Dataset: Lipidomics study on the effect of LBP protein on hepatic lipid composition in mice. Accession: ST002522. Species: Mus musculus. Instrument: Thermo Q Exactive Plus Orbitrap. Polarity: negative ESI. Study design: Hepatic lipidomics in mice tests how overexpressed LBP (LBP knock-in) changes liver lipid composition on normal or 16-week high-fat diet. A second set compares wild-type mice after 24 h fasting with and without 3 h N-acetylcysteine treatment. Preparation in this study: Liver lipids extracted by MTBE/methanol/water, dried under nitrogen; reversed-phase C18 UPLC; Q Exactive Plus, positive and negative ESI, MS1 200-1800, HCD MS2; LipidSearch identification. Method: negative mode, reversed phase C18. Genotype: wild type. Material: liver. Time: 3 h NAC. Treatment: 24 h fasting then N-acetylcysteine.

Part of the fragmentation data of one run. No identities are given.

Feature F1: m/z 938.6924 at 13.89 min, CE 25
Abundant (>50%)	112.9846
Low abundance (<10%)	117.9139 / 124.9532 / 137.0820 / 144.9196 / 301.2337

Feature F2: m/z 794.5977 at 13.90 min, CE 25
Abundant (>50%)	115.9197 / 158.9746
Less abundant (10-50%)	100.9325
Low abundance (<10%)	99.9244 / 116.9276

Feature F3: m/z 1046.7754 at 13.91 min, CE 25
Abundant (>50%)	1000.7713
Less abundant (10-50%)	89.0233 / 101.0233 / 113.0235 / 119.0341 / 676.6635 / 838.7100
Low abundance (<10%)	85.0287 / 86.8826 / 143.0338 / 161.0448 / 179.0547 / 228.8792 / 303.2323 / 741.7019 / 820.7013

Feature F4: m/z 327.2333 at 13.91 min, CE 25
Abundant (>50%)	283.2433 / 301.2162 / 327.2293
Less abundant (10-50%)	75.0075 / 262.0182 / 269.2117 / 289.9567

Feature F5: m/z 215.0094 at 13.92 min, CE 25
Abundant (>50%)	215.0093
Low abundance (<10%)	214.9608 / 215.0591 / 215.1273

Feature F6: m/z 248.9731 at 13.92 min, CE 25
Abundant (>50%)	248.9729
Low abundance (<10%)	112.9845 / 154.9723

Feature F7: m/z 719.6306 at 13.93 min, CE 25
Abundant (>50%)	84.0080 / 634.6139
Less abundant (10-50%)	82.9530 / 83.0240 / 301.2323 / 378.3779
Low abundance (<10%)	109.9360 / 113.9197 / 186.8724 / 255.2319 / 301.1978

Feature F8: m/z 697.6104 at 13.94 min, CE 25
Abundant (>50%)	301.2155
Less abundant (10-50%)	143.1513 / 384.1556 / 531.4850 / 600.5768 / 621.1091

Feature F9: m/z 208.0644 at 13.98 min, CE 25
Abundant (>50%)	208.0644
Low abundance (<10%)	79.9568 / 108.1174 / 164.1078 / 171.0498

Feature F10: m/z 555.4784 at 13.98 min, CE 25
Abundant (>50%)	555.4784
Low abundance (<10%)	180.2274 / 228.9561 / 288.1651 / 301.2272 / 341.1732 / 443.1768

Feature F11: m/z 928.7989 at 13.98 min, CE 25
Abundant (>50%)	112.9847 / 236.1040 / 293.1769
Less abundant (10-50%)	102.9554 / 118.0961 / 141.9481 / 221.1544 / 231.2790 / 340.9711 / 809.3608 / 917.2828

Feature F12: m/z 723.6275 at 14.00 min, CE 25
Abundant (>50%)	115.9196 / 283.2643 / 383.1875 / 439.2144
Less abundant (10-50%)	87.0076 / 152.9950 / 178.0629 / 303.2340 / 437.2615 / 488.1473

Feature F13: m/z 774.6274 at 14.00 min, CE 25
Abundant (>50%)	112.9845 / 139.0063
Less abundant (10-50%)	96.9590 / 134.0482 / 674.5912 / 753.9544

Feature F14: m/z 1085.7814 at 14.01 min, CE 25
Abundant (>50%)	281.2484 / 327.2335
Less abundant (10-50%)	283.2683 / 1085.7759
Low abundance (<10%)	102.9551 / 163.9467 / 174.9562 / 180.8472 / 273.9257 / 283.2382

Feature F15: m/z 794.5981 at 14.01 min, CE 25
Abundant (>50%)	115.9196 / 158.9746
Less abundant (10-50%)	303.2318
Low abundance (<10%)	99.9248 / 100.9324 / 101.8926 / 215.8810 / 283.2630 / 283.9903 / 301.2067 / 331.2644 / 356.1073 / 779.5943

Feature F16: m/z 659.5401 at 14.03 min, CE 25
Abundant (>50%)	110.9340 / 176.0580 / 301.2076 / 301.2443 / 384.3380 / 405.3934
Less abundant (10-50%)	147.8236 / 248.1286

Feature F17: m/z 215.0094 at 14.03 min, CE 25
Abundant (>50%)	215.0092
Low abundance (<10%)	214.9598 / 215.0484 / 215.0580 / 215.1275

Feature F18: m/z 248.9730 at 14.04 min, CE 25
Abundant (>50%)	248.9728
Less abundant (10-50%)	112.9845
Low abundance (<10%)	154.9729

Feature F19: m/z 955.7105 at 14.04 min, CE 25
Abundant (>50%)	112.9845
Less abundant (10-50%)	827.6951
Low abundance (<10%)	86.9547 / 168.0427 / 228.0836 / 228.1084 / 281.2489 / 301.2426 / 708.0772 / 909.9764

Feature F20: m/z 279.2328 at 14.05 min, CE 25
Abundant (>50%)	279.2325
Low abundance (<10%)	168.0543

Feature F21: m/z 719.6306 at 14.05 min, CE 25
Abundant (>50%)	84.0077 / 301.2233
Less abundant (10-50%)	82.8816 / 192.0878 / 387.0159 / 634.6172

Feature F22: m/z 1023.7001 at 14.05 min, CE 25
Abundant (>50%)	112.9846
Less abundant (10-50%)	180.9727 / 827.7101
Low abundance (<10%)	207.9161 / 228.8920 / 643.2458

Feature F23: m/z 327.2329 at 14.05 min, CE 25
Abundant (>50%)	283.2425
Less abundant (10-50%)	75.0075 / 99.8709 / 111.9961 / 168.0380 / 211.8219 / 301.2278

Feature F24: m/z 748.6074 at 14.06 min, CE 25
Abundant (>50%)	112.9845
Low abundance (<10%)	301.2260 / 688.5524

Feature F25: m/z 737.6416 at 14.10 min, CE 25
Abundant (>50%)	82.1916 / 116.3149 / 118.6478 / 119.7496 / 231.2687 / 510.7226

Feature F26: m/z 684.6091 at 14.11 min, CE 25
Abundant (>50%)	301.2269
Less abundant (10-50%)	78.9874 / 145.1708 / 213.0323 / 638.6392

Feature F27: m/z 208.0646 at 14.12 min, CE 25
Abundant (>50%)	208.0642
Low abundance (<10%)	164.1061 / 168.0534

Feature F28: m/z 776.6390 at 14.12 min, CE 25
Abundant (>50%)	112.9846 / 126.9040
Less abundant (10-50%)	301.2130 / 716.5780
Low abundance (<10%)	237.8252 / 555.8981

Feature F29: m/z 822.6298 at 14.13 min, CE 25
Abundant (>50%)	115.9195 / 158.9746
Less abundant (10-50%)	109.0394 / 189.9346 / 279.2303 / 372.2173 / 388.0850 / 405.4869

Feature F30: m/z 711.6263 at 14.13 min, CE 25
Abundant (>50%)	711.6306
Less abundant (10-50%)	90.9684 / 148.9823 / 203.1249 / 301.2071 / 491.2436 / 589.8044
